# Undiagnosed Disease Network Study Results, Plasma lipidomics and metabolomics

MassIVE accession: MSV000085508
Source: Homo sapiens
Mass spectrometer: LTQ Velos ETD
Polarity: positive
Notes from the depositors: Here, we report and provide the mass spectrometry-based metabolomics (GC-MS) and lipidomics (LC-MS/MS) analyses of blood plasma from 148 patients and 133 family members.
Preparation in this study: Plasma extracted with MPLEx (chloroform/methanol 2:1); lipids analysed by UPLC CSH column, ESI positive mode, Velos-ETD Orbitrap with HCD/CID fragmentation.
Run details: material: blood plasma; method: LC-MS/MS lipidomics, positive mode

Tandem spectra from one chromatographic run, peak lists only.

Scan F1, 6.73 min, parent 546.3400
m=104.107 h=408;
m=105.110 h=104;
m=184.073 h=999;
m=185.077 h=306;
m=186.077 h=149;
m=527.332 h=57;
m=528.334 h=63;
m=546.343 h=120

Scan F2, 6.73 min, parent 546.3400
m=184.067 h=223;
m=185.059 h=66;
m=526.524 h=23;
m=527.370 h=999;
m=528.328 h=351;
m=529.334 h=66;
m=546.334 h=24

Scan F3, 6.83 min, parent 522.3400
m=184.052 h=367;
m=185.064 h=129;
m=186.051 h=58;
m=502.545 h=58;
m=503.407 h=999;
m=504.336 h=979;
m=522.337 h=54

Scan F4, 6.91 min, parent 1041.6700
m=502.329 h=119;
m=503.326 h=132;
m=504.332 h=59;
m=520.428 h=845;
m=521.363 h=999;
m=522.326 h=379;
m=534.349 h=60;
m=535.377 h=75;
m=536.377 h=29;
m=623.462 h=288;
m=624.469 h=477;
m=625.464 h=226

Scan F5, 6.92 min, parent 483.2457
m=104.107 h=271;
m=105.110 h=20;
m=146.982 h=271;
m=184.073 h=667;
m=185.077 h=47;
m=258.109 h=16;
m=299.257 h=17;
m=337.273 h=140;
m=359.254 h=15;
m=439.221 h=39;
m=464.313 h=65;
m=465.316 h=17;
m=483.247 h=999

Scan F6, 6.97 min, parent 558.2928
m=372.297 h=22;
m=497.161 h=60;
m=499.249 h=999;
m=502.293 h=60;
m=506.727 h=42;
m=523.354 h=29;
m=539.464 h=20;
m=540.454 h=81;
m=541.360 h=93;
m=549.827 h=70

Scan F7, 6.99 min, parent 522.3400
m=184.066 h=173;
m=185.073 h=70;
m=186.085 h=47;
m=502.454 h=40;
m=503.416 h=135;
m=504.362 h=999

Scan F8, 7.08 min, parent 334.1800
m=99.106 h=137;
m=101.116 h=231;
m=111.152 h=122;
m=113.138 h=202;
m=115.130 h=201;
m=123.132 h=166;
m=125.107 h=94;
m=131.106 h=111;
m=149.137 h=150;
m=155.172 h=106;
m=167.141 h=65;
m=169.202 h=167;
m=171.140 h=228;
m=215.136 h=177;
m=257.207 h=96;
m=276.213 h=66;
m=289.189 h=71;
m=298.335 h=116;
m=299.227 h=180;
m=306.284 h=115;
m=316.194 h=752;
m=317.267 h=999

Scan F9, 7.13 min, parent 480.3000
m=337.296 h=68;
m=338.304 h=114;
m=339.272 h=186;
m=419.285 h=28;
m=460.290 h=54;
m=461.315 h=258;
m=462.293 h=999;
m=463.311 h=48

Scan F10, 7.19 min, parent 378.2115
m=95.109 h=129;
m=97.121 h=324;
m=99.097 h=870;
m=101.129 h=351;
m=109.066 h=246;
m=111.139 h=327;
m=113.058 h=353;
m=115.090 h=394;
m=122.961 h=507;
m=137.180 h=156;
m=141.165 h=337;
m=157.171 h=623;
m=171.195 h=151;
m=181.173 h=139;
m=195.151 h=136;
m=231.138 h=165;
m=248.155 h=408;
m=318.120 h=228;
m=343.277 h=152;
m=359.377 h=183;
m=360.312 h=999;
m=361.245 h=783

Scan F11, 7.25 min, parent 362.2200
m=97.060 h=161;
m=101.069 h=127;
m=111.153 h=86;
m=115.074 h=134;
m=123.094 h=106;
m=141.188 h=41;
m=157.095 h=156;
m=171.113 h=50;
m=181.207 h=73;
m=215.078 h=84;
m=227.252 h=38;
m=232.197 h=100;
m=243.128 h=65;
m=285.151 h=44;
m=299.216 h=40;
m=302.237 h=99;
m=306.118 h=117;
m=327.221 h=161;
m=334.394 h=73;
m=343.273 h=82;
m=344.279 h=333;
m=345.233 h=999

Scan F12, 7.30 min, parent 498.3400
m=104.106 h=30;
m=184.073 h=999;
m=185.076 h=393;
m=186.077 h=284;
m=480.334 h=31

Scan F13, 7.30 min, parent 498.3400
m=184.105 h=865;
m=185.087 h=355;
m=186.090 h=190;
m=478.444 h=35;
m=479.438 h=511;
m=480.406 h=999;
m=481.396 h=22;
m=498.345 h=77

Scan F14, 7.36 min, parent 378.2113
m=97.084 h=388;
m=99.082 h=422;
m=113.046 h=356;
m=115.067 h=446;
m=123.069 h=232;
m=139.119 h=78;
m=141.065 h=229;
m=142.058 h=141;
m=157.095 h=326;
m=177.212 h=83;
m=195.111 h=130;
m=196.141 h=85;
m=248.135 h=328;
m=290.213 h=81;
m=293.021 h=99;
m=318.247 h=217;
m=320.292 h=90;
m=342.396 h=96;
m=343.232 h=128;
m=359.325 h=135;
m=360.274 h=999;
m=361.169 h=759

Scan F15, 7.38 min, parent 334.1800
m=97.124 h=193;
m=99.039 h=243;
m=101.054 h=234;
m=109.129 h=176;
m=111.039 h=148;
m=113.078 h=227;
m=115.061 h=182;
m=123.104 h=125;
m=139.082 h=80;
m=149.084 h=125;
m=155.137 h=125;
m=157.068 h=119;
m=167.122 h=107;
m=169.146 h=273;
m=171.096 h=262;
m=215.046 h=91;
m=264.195 h=93;
m=274.203 h=191;
m=292.232 h=112;
m=299.192 h=182;
m=316.183 h=685;
m=317.142 h=999

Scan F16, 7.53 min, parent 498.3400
m=104.137 h=63;
m=105.133 h=25;
m=184.096 h=231;
m=185.086 h=75;
m=479.379 h=999;
m=480.300 h=192

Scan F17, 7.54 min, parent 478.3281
m=419.451 h=999

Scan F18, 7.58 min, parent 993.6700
m=478.435 h=131;
m=479.413 h=154;
m=480.378 h=62;
m=496.542 h=803;
m=497.412 h=999;
m=498.335 h=397;
m=510.426 h=57;
m=511.409 h=76;
m=512.420 h=30;
m=599.608 h=259;
m=600.522 h=474;
m=601.487 h=216

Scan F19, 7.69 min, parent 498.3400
m=104.087 h=88;
m=105.129 h=38;
m=184.100 h=288;
m=185.093 h=122;
m=186.075 h=55;
m=478.410 h=45;
m=479.430 h=717;
m=480.379 h=999

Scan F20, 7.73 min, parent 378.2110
m=85.068 h=101;
m=97.096 h=361;
m=99.135 h=518;
m=101.042 h=218;
m=111.138 h=200;
m=113.130 h=260;
m=137.149 h=127;
m=141.122 h=223;
m=154.965 h=165;
m=157.140 h=398;
m=159.180 h=102;
m=171.156 h=89;
m=195.188 h=223;
m=196.205 h=129;
m=248.120 h=361;
m=283.976 h=89;
m=318.195 h=201;
m=320.311 h=82;
m=343.255 h=234;
m=359.369 h=163;
m=360.313 h=999;
m=361.189 h=840

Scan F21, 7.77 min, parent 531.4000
m=104.107 h=409;
m=105.110 h=115;
m=184.073 h=999;
m=185.076 h=343;
m=186.077 h=229;
m=512.391 h=40;
m=513.394 h=99;
m=531.404 h=180

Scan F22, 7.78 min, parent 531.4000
m=184.056 h=296;
m=185.053 h=84;
m=186.045 h=31;
m=511.528 h=36;
m=512.474 h=999;
m=513.416 h=751;
m=531.400 h=70

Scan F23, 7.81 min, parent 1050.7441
m=104.107 h=574;
m=125.000 h=30;
m=184.073 h=999;
m=258.109 h=35;
m=504.344 h=91;
m=511.387 h=93;
m=522.355 h=487;
m=523.357 h=69;
m=529.398 h=491;
m=530.401 h=59

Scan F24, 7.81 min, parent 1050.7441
m=504.341 h=144;
m=511.391 h=134;
m=522.344 h=917;
m=523.327 h=25;
m=529.363 h=999;
m=536.329 h=63;
m=543.413 h=62;
m=625.426 h=401;
m=631.672 h=25;
m=632.483 h=389;
m=991.844 h=20;
m=1032.731 h=21

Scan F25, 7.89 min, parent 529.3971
m=104.107 h=372;
m=105.110 h=80;
m=184.073 h=999;
m=185.077 h=217;
m=512.391 h=95

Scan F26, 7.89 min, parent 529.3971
m=184.088 h=241;
m=185.063 h=51;
m=511.540 h=226;
m=512.458 h=999;
m=513.125 h=34

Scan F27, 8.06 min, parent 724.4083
m=308.100 h=119;
m=455.406 h=172;
m=463.172 h=117;
m=536.581 h=195;
m=594.402 h=283;
m=603.319 h=155;
m=608.433 h=131;
m=617.844 h=137;
m=649.344 h=146;
m=650.348 h=145;
m=663.400 h=141;
m=664.455 h=177;
m=665.535 h=187;
m=666.594 h=243;
m=680.654 h=126;
m=689.492 h=301;
m=690.493 h=135;
m=694.338 h=232;
m=705.477 h=179;
m=706.474 h=999;
m=707.463 h=740;
m=716.112 h=207

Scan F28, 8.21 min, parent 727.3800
m=184.073 h=21;
m=369.182 h=130;
m=557.206 h=63;
m=613.268 h=398;
m=614.271 h=124;
m=669.330 h=999;
m=670.335 h=348;
m=671.341 h=33;
m=727.383 h=232

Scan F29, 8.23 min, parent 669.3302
m=181.026 h=167;
m=189.031 h=29;
m=227.047 h=29;
m=245.093 h=71;
m=283.109 h=116;
m=313.119 h=287;
m=339.172 h=31;
m=353.187 h=26;
m=369.182 h=999;
m=383.198 h=35;
m=501.143 h=39;
m=557.206 h=551;
m=613.268 h=978;
m=669.330 h=470

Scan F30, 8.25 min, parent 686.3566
m=386.277 h=43;
m=401.304 h=27;
m=651.533 h=26;
m=668.744 h=106;
m=669.449 h=999

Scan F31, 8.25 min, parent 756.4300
m=93.957 h=23;
m=102.067 h=52;
m=117.091 h=45;
m=124.081 h=53;
m=131.070 h=40;
m=133.086 h=381;
m=149.924 h=20;
m=157.059 h=24;
m=177.112 h=116;
m=184.073 h=59;
m=211.095 h=22;
m=221.136 h=23;
m=282.078 h=20;
m=300.096 h=25;
m=311.289 h=27;
m=369.180 h=130;
m=536.138 h=21;
m=557.200 h=48;
m=613.268 h=492;
m=669.330 h=999;
m=756.439 h=146

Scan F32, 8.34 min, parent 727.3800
m=119.110 h=24;
m=123.041 h=32;
m=191.825 h=24;
m=256.087 h=24;
m=281.991 h=24;
m=297.697 h=27;
m=302.744 h=26;
m=324.727 h=27;
m=359.233 h=25;
m=369.183 h=117;
m=445.826 h=26;
m=486.409 h=24;
m=529.768 h=24;
m=613.268 h=340;
m=669.330 h=999;
m=727.382 h=383

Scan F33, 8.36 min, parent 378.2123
m=98.975 h=37;
m=318.210 h=999;
m=319.194 h=174;
m=336.220 h=232

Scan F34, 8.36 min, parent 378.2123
m=97.028 h=46;
m=99.076 h=104;
m=101.113 h=43;
m=113.069 h=74;
m=115.101 h=83;
m=123.095 h=50;
m=137.154 h=27;
m=141.118 h=50;
m=142.070 h=21;
m=157.138 h=69;
m=195.252 h=21;
m=248.183 h=78;
m=290.272 h=35;
m=318.238 h=999;
m=319.235 h=760;
m=320.199 h=45;
m=332.410 h=24;
m=336.267 h=40;
m=343.283 h=42;
m=359.292 h=45;
m=360.311 h=176;
m=361.316 h=135

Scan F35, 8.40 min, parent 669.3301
m=181.026 h=161;
m=189.031 h=25;
m=227.046 h=28;
m=245.093 h=74;
m=283.109 h=110;
m=313.119 h=280;
m=339.171 h=27;
m=353.187 h=26;
m=369.181 h=999;
m=383.197 h=31;
m=501.142 h=38;
m=557.205 h=534;
m=613.268 h=966;
m=669.329 h=460

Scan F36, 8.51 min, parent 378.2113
m=97.133 h=309;
m=99.049 h=389;
m=101.074 h=157;
m=109.147 h=73;
m=113.100 h=306;
m=115.118 h=357;
m=139.042 h=86;
m=141.152 h=253;
m=142.165 h=120;
m=155.136 h=130;
m=157.034 h=265;
m=195.160 h=110;
m=248.228 h=174;
m=315.321 h=77;
m=318.282 h=999;
m=319.336 h=176;
m=320.314 h=64;
m=333.312 h=106;
m=336.227 h=78;
m=342.311 h=85;
m=360.290 h=713;
m=361.264 h=607

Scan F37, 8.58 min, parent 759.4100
m=123.041 h=30;
m=184.073 h=150;
m=195.100 h=21;
m=241.062 h=61;
m=245.093 h=99;
m=281.051 h=23;
m=283.262 h=23;
m=284.266 h=26;
m=301.154 h=31;
m=371.198 h=51;
m=401.208 h=999;
m=645.291 h=24;
m=701.357 h=390

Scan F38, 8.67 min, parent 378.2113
m=97.044 h=367;
m=99.022 h=537;
m=101.061 h=251;
m=109.007 h=189;
m=111.039 h=182;
m=113.070 h=346;
m=115.019 h=419;
m=121.149 h=97;
m=123.038 h=197;
m=125.061 h=94;
m=141.121 h=266;
m=142.094 h=96;
m=157.043 h=332;
m=191.125 h=122;
m=231.126 h=146;
m=248.264 h=264;
m=318.167 h=880;
m=318.962 h=133;
m=320.233 h=140;
m=343.296 h=110;
m=360.314 h=999;
m=361.184 h=611

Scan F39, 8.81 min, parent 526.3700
m=104.106 h=55;
m=184.073 h=999;
m=185.077 h=406;
m=186.077 h=296;
m=199.132 h=30;
m=283.263 h=32;
m=508.365 h=49

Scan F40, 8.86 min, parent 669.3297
m=181.026 h=177;
m=189.031 h=25;
m=227.046 h=31;
m=245.093 h=77;
m=283.109 h=121;
m=313.119 h=302;
m=339.172 h=30;
m=353.187 h=30;
m=369.182 h=999;
m=383.197 h=33;
m=501.143 h=38;
m=557.206 h=555;
m=613.268 h=947;
m=669.330 h=428

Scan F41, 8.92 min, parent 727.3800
m=253.176 h=197;
m=409.324 h=217;
m=423.384 h=260;
m=425.303 h=220;
m=439.261 h=202;
m=455.331 h=203;
m=467.290 h=288;
m=483.350 h=315;
m=525.473 h=208;
m=537.471 h=235;
m=539.448 h=270;
m=551.322 h=197;
m=597.459 h=776;
m=639.488 h=253;
m=653.275 h=395;
m=667.442 h=475;
m=669.400 h=942;
m=691.584 h=262;
m=695.485 h=278;
m=708.746 h=234;
m=709.555 h=999;
m=710.571 h=246

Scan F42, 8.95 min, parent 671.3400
m=181.026 h=162;
m=182.029 h=48;
m=197.054 h=27;
m=245.093 h=45;
m=283.109 h=54;
m=284.112 h=32;
m=285.116 h=24;
m=313.119 h=124;
m=314.123 h=137;
m=315.125 h=79;
m=340.177 h=24;
m=363.168 h=37;
m=369.181 h=311;
m=370.185 h=505;
m=371.187 h=452;
m=419.233 h=26;
m=557.206 h=28;
m=558.208 h=224;
m=559.210 h=457;
m=614.270 h=234;
m=615.274 h=999;
m=671.332 h=526

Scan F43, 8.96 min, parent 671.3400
m=369.302 h=35;
m=370.213 h=44;
m=371.272 h=29;
m=475.437 h=31;
m=558.289 h=44;
m=559.291 h=47;
m=575.404 h=154;
m=593.373 h=314;
m=613.390 h=86;
m=614.401 h=672;
m=615.332 h=999;
m=621.329 h=74;
m=639.434 h=184;
m=653.410 h=112;
m=654.556 h=39

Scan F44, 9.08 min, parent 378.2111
m=97.103 h=291;
m=99.027 h=658;
m=101.096 h=164;
m=111.122 h=251;
m=115.045 h=341;
m=123.062 h=268;
m=128.987 h=110;
m=141.132 h=438;
m=157.094 h=320;
m=159.135 h=119;
m=169.066 h=96;
m=195.124 h=97;
m=231.113 h=159;
m=248.305 h=324;
m=295.203 h=137;
m=300.012 h=94;
m=318.248 h=278;
m=334.194 h=102;
m=342.330 h=140;
m=343.307 h=197;
m=360.218 h=999;
m=361.077 h=563

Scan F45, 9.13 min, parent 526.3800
m=104.107 h=394;
m=105.110 h=118;
m=184.073 h=999;
m=185.077 h=348;
m=186.077 h=216;
m=507.364 h=40;
m=508.365 h=104;
m=526.376 h=244

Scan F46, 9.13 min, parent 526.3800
m=184.057 h=287;
m=185.079 h=94;
m=186.090 h=38;
m=506.567 h=37;
m=507.433 h=999;
m=508.391 h=739;
m=526.388 h=31

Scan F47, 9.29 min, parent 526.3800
m=104.107 h=384;
m=105.110 h=114;
m=184.073 h=999;
m=185.077 h=358;
m=186.077 h=280;
m=343.308 h=23;
m=508.366 h=131;
m=526.376 h=276

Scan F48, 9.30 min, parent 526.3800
m=184.042 h=178;
m=185.069 h=77;
m=186.039 h=47;
m=506.412 h=41;
m=507.365 h=217;
m=508.375 h=999;
m=509.361 h=40;
m=526.380 h=91

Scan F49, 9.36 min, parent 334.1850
m=101.052 h=417;
m=109.134 h=166;
m=111.127 h=174;
m=115.093 h=316;
m=125.120 h=115;
m=131.132 h=77;
m=139.079 h=72;
m=141.155 h=86;
m=143.098 h=84;
m=149.059 h=306;
m=157.120 h=267;
m=166.918 h=315;
m=169.099 h=320;
m=171.128 h=519;
m=204.164 h=140;
m=215.186 h=146;
m=257.180 h=108;
m=274.219 h=89;
m=299.203 h=276;
m=304.369 h=135;
m=316.206 h=635;
m=317.187 h=999

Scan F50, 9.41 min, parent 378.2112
m=97.068 h=359;
m=99.071 h=583;
m=101.093 h=292;
m=109.059 h=155;
m=111.082 h=287;
m=113.065 h=457;
m=115.045 h=527;
m=123.138 h=299;
m=141.074 h=239;
m=142.023 h=149;
m=157.048 h=450;
m=191.190 h=124;
m=195.165 h=136;
m=231.096 h=164;
m=248.086 h=384;
m=290.142 h=145;
m=318.323 h=292;
m=342.371 h=159;
m=343.229 h=190;
m=359.297 h=157;
m=360.224 h=840;
m=361.131 h=999

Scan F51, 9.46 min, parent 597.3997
m=123.041 h=292;
m=137.057 h=100;
m=163.073 h=42;
m=177.087 h=43;
m=181.083 h=104;
m=193.083 h=42;
m=195.099 h=144;
m=197.077 h=50;
m=209.078 h=79;
m=219.174 h=999;
m=221.114 h=46;
m=223.094 h=119;
m=237.109 h=146;
m=249.108 h=43;
m=253.103 h=77;
m=267.119 h=64;
m=279.160 h=45;
m=281.134 h=65;
m=295.153 h=104;
m=309.165 h=59;
m=351.176 h=47;
m=353.160 h=74

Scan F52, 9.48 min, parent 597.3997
m=219.195 h=999;
m=253.215 h=40;
m=267.292 h=42;
m=295.222 h=56;
m=325.284 h=35;
m=351.279 h=38;
m=353.291 h=64;
m=367.190 h=39;
m=379.226 h=45;
m=409.104 h=55;
m=411.312 h=44;
m=465.331 h=39;
m=467.353 h=122;
m=509.396 h=67;
m=521.470 h=39;
m=523.274 h=64;
m=524.295 h=40;
m=537.356 h=102;
m=539.468 h=84;
m=565.560 h=45;
m=579.425 h=282;
m=580.403 h=299

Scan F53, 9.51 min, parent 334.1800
m=109.061 h=202;
m=111.144 h=116;
m=113.152 h=256;
m=115.052 h=211;
m=123.136 h=193;
m=125.139 h=78;
m=131.136 h=76;
m=139.016 h=89;
m=141.187 h=88;
m=149.065 h=198;
m=157.094 h=271;
m=167.083 h=173;
m=169.180 h=158;
m=171.181 h=248;
m=181.112 h=85;
m=215.188 h=132;
m=274.274 h=118;
m=290.364 h=81;
m=292.332 h=70;
m=298.105 h=89;
m=299.303 h=123;
m=317.247 h=999

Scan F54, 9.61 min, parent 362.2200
m=99.103 h=211;
m=113.136 h=164;
m=115.123 h=78;
m=123.166 h=93;
m=124.959 h=27;
m=141.157 h=50;
m=157.191 h=175;
m=181.123 h=70;
m=215.195 h=46;
m=232.174 h=66;
m=243.150 h=44;
m=285.228 h=27;
m=287.035 h=41;
m=299.263 h=44;
m=302.256 h=88;
m=303.090 h=30;
m=317.191 h=54;
m=318.283 h=29;
m=326.156 h=54;
m=327.305 h=128;
m=344.318 h=278;
m=345.192 h=999

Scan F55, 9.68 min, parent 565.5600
m=282.271 h=499;
m=283.239 h=999;
m=284.228 h=534;
m=505.183 h=41;
m=547.384 h=75;
m=548.353 h=44

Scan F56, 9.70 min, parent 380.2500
m=98.975 h=38;
m=320.226 h=323;
m=321.209 h=33;
m=338.236 h=120;
m=380.247 h=999

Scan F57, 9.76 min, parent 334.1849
m=99.025 h=233;
m=101.092 h=396;
m=113.131 h=216;
m=115.116 h=182;
m=131.094 h=72;
m=137.133 h=72;
m=139.120 h=87;
m=141.168 h=133;
m=155.167 h=59;
m=157.179 h=238;
m=165.142 h=59;
m=167.181 h=190;
m=169.172 h=214;
m=171.215 h=326;
m=204.163 h=91;
m=215.164 h=100;
m=257.204 h=106;
m=274.100 h=95;
m=278.243 h=82;
m=299.245 h=108;
m=316.242 h=575;
m=317.244 h=999

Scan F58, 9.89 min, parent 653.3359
m=117.010 h=24;
m=147.117 h=31;
m=181.026 h=289;
m=245.094 h=21;
m=267.150 h=32;
m=311.140 h=26;
m=329.096 h=21;
m=353.187 h=46;
m=367.203 h=27;
m=369.182 h=999;
m=391.106 h=31;
m=409.062 h=24;
m=447.168 h=342;
m=541.159 h=69;
m=597.216 h=107;
m=597.273 h=109;
m=621.308 h=66;
m=653.338 h=191

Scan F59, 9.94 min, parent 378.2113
m=95.114 h=66;
m=97.119 h=318;
m=99.120 h=329;
m=111.132 h=158;
m=112.991 h=158;
m=115.144 h=345;
m=123.119 h=161;
m=125.130 h=68;
m=139.088 h=85;
m=141.120 h=157;
m=153.043 h=67;
m=157.153 h=332;
m=159.185 h=75;
m=171.179 h=75;
m=248.179 h=261;
m=318.189 h=84;
m=320.216 h=79;
m=342.703 h=109;
m=343.359 h=86;
m=360.257 h=562;
m=361.203 h=369;
m=378.206 h=999

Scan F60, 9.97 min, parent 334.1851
m=97.059 h=360;
m=99.072 h=201;
m=101.138 h=242;
m=109.081 h=127;
m=111.034 h=102;
m=113.053 h=215;
m=115.075 h=286;
m=123.098 h=134;
m=130.952 h=165;
m=141.159 h=91;
m=149.049 h=93;
m=157.152 h=238;
m=167.165 h=178;
m=169.082 h=319;
m=171.110 h=254;
m=195.072 h=86;
m=215.215 h=123;
m=274.184 h=102;
m=298.062 h=110;
m=299.144 h=135;
m=316.147 h=797;
m=317.191 h=999
